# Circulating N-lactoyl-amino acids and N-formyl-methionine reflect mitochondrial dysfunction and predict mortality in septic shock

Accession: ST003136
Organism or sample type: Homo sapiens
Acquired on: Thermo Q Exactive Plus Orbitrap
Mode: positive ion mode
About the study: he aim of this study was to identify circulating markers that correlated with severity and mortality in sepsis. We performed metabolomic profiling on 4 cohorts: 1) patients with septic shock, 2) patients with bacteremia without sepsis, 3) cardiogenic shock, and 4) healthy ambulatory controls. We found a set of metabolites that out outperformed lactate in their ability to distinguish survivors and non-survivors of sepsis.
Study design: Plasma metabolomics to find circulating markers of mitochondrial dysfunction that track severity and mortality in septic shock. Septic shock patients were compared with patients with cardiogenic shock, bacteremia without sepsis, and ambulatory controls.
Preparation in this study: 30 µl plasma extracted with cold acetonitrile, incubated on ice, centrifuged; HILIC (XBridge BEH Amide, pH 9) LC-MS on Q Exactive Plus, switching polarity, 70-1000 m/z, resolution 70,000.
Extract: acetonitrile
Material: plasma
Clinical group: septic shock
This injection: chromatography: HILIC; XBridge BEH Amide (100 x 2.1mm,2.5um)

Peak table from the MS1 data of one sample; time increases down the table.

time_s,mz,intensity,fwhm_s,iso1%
290,319.107,1.5e5,13,-
290,242.113,1.5e5,6,-
290,139.052,1.2e5,7,-
290,594.175,1.1e5,25,-
290,167.037,1.0e5,8,-
290,201.087,8.6e4,14,-
290,101.071,8.4e4,11,-
291,122.081,6.1e5,13,-
291,386.155,5.9e5,7,-
291,136.043,4.7e5,7,-
291,307.095,3.2e5,5,-
291,160.089,1.8e5,6,-
291,374.253,1.7e5,7,-
291,245.149,9.8e4,9,-
291,201.984,9.4e4,7,-
291,295.152,8.2e4,5,-
292,158.067,1.3e6,12,5
292,171.076,1.3e6,7,-
292,103.087,9.9e5,7,-
292,188.103,9.5e5,7,-
292,453.117,7.2e5,6,18
292,175.071,5.8e5,7,-
292,119.083,5.4e5,8,-
292,485.162,4.1e5,7,-
292,475.192,3.8e5,6,-
292,295.165,3.1e5,7,-
292,74.024,2.5e5,6,-
292,222.079,1.4e5,6,-
292,115.061,1.2e5,11,-
292,162.050,1.2e5,8,-
292,73.078,1.1e5,7,-
292,217.118,1.0e5,6,-
292,252.090,1.0e5,6,-
292,475.171,8.3e4,15,-
293,243.101,1.4e6,6,10
293,773.076,9.9e5,7,25
293,398.033,7.4e5,8,-
293,493.130,6.8e5,6,10
293,618.144,3.6e5,6,-
293,191.106,3.1e5,9,-
293,266.069,2.4e5,14,-
293,525.042,1.9e5,7,-
293,118.067,1.6e5,5,-
293,758.568,1.6e5,12,38
293,98.035,1.4e5,9,-
293,161.094,1.4e5,7,-
293,118.103,1.4e5,6,-
293,118.095,1.3e5,5,-
293,255.136,1.2e5,8,-
293,760.584,1.0e5,8,44
293,190.107,1.0e5,7,-
293,368.115,8.0e4,5,-
294,262.165,1.3e6,6,13
294,108.011,1.2e6,7,-
294,167.048,1.1e6,8,-
294,523.047,8.5e5,8,-
294,130.050,8.5e5,9,-
294,456.222,7.5e5,6,28
294,362.126,7.3e5,7,16
294,127.021,6.9e5,7,-
294,282.170,6.2e5,6,-
294,158.081,5.7e5,6,-
294,501.065,5.7e5,6,-
294,143.048,4.4e5,6,-
294,104.082,3.8e5,6,-
294,626.080,3.8e5,5,-
294,376.051,3.7e5,6,-
294,219.102,3.7e5,6,-
294,127.019,3.5e5,7,-
294,208.064,3.5e5,6,-
294,196.072,3.1e5,5,-
294,648.062,2.7e5,6,-
294,140.070,2.3e5,6,-
294,743.159,1.8e5,5,-
294,585.554,1.7e5,5,43
294,188.128,1.5e5,5,-
294,202.093,1.4e5,5,-
294,85.027,1.3e5,14,-
294,176.092,1.2e5,12,-
294,120.102,1.2e5,6,-
294,118.130,1.2e5,6,-
294,400.028,9.2e4,6,-
294,198.073,8.7e4,9,-
294,876.107,8.7e4,5,-
294,187.071,7.9e4,5,-
296,294.154,6.5e5,7,-
296,194.048,6.2e5,7,-
296,128.107,5.7e5,7,-
296,273.018,2.6e5,9,-
296,300.175,2.0e5,5,-
296,751.093,1.7e5,5,-
296,132.066,1.5e5,7,-
296,188.092,1.3e5,12,-
296,110.071,1.1e5,12,-
296,710.568,1.1e5,5,-
296,75.055,1.0e5,13,-
297,125.071,2.3e5,13,-
297,795.058,2.1e5,8,-
297,95.024,1.7e5,5,-
297,244.111,1.6e5,8,-
